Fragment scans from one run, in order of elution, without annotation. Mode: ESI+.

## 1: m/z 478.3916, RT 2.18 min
297.1210 ... 94
377.1905 ... 316
377.2055 ... 790
390.1890 ... 214
418.1625 ... 333
442.3818 ... 114
443.3481 ... 457
460.1884 ... 582
461.3481 ... 233
478.3881 ... 1000

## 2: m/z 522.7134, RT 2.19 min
104.1078 ... 158
125.0016 ... 87
149.1271 ... 28
184.0728 ... 1000
328.3228 ... 640
328.3449 ... 56
406.3747 ... 250
469.3984 ... 101
486.3961 ... 239
487.4193 ... 103
504.3534 ... 636
504.4155 ... 376
504.4385 ... 104
505.4323 ... 139

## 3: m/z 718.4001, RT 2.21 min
124.9985 ... 17
184.0731 ... 264
524.3733 ... 1000
524.4144 ... 18
658.3307 ... 40

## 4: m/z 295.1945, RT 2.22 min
56.9674 ... 7
96.9984 ... 8
110.9731 ... 7
111.0521 ... 11
114.9599 ... 6
116.9682 ... 85
119.0167 ... 6
167.1110 ... 7
195.0358 ... 115
195.0748 ... 11
197.0851 ... 24
211.0948 ... 8
223.1050 ... 8
225.1291 ... 13
237.0849 ... 125
277.2199 ... 28
295.1941 ... 1000

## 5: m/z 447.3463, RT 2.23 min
59.0654 ... 47
59.0727 ... 12
116.9669 ... 50
195.0342 ... 333
253.0863 ... 196
253.1001 ... 49
343.0180 ... 57
429.0215 ... 128
447.3479 ... 1000

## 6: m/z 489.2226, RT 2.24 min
146.8737 ... 30
232.9810 ... 379
250.9949 ... 19
294.9964 ... 105
321.0279 ... 147
377.0916 ... 16
429.1413 ... 85
433.1496 ... 51
489.2238 ... 1000

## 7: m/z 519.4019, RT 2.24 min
145.1028 ... 16
147.0789 ... 16
171.0970 ... 17
283.2330 ... 67
331.2993 ... 72
347.2949 ... 49
377.2655 ... 52
395.3985 ... 26
405.2904 ... 40
441.3674 ... 84
459.2399 ... 85
460.2440 ... 85
483.3741 ... 58
501.3817 ... 267
501.4107 ... 89
519.3964 ... 1000

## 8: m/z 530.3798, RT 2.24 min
148.8851 ... 32
232.9820 ... 301
250.9942 ... 29
341.3037 ... 39
387.1202 ... 33
445.3340 ... 30
471.2838 ... 45
471.3059 ... 114
489.2230 ... 1000
489.3214 ... 75
507.2347 ... 54
530.3804 ... 307

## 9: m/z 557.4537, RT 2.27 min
105.1134 ... 83
107.0830 ... 28
399.1846 ... 54
428.7559 ... 56
453.2067 ... 58
453.2277 ... 144
497.2156 ... 91
497.2423 ... 61
497.3420 ... 45
504.4162 ... 30
557.4537 ... 1000

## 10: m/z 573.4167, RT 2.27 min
116.9716 ... 85
146.9821 ... 48
195.0383 ... 510
195.0588 ... 16
368.3257 ... 22
429.2409 ... 47
453.1820 ... 698
453.2056 ... 167
511.2108 ... 102
513.3324 ... 280
514.2973 ... 102
537.4340 ... 104
546.3617 ... 52
554.3441 ... 277
555.4301 ... 53
573.4225 ... 1000

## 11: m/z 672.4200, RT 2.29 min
146.9798 ... 34
184.0714 ... 64
271.1275 ... 7
460.1929 ... 9
478.1904 ... 40
489.3404 ... 69
489.3654 ... 121
613.3477 ... 188
655.5121 ... 33
672.4264 ... 1000

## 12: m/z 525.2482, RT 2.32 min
86.0975 ... 46
104.1081 ... 202
105.1116 ... 37
125.0001 ... 97
166.0627 ... 47
184.0736 ... 1000
185.0760 ... 186
258.1104 ... 28
341.3011 ... 37
342.3145 ... 42
506.3613 ... 197
507.3625 ... 358
522.7303 ... 19
523.7054 ... 23
523.7480 ... 39

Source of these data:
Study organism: Homo sapiens/Rattus norvegicus
Sample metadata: method: QTOF positive mode
Title: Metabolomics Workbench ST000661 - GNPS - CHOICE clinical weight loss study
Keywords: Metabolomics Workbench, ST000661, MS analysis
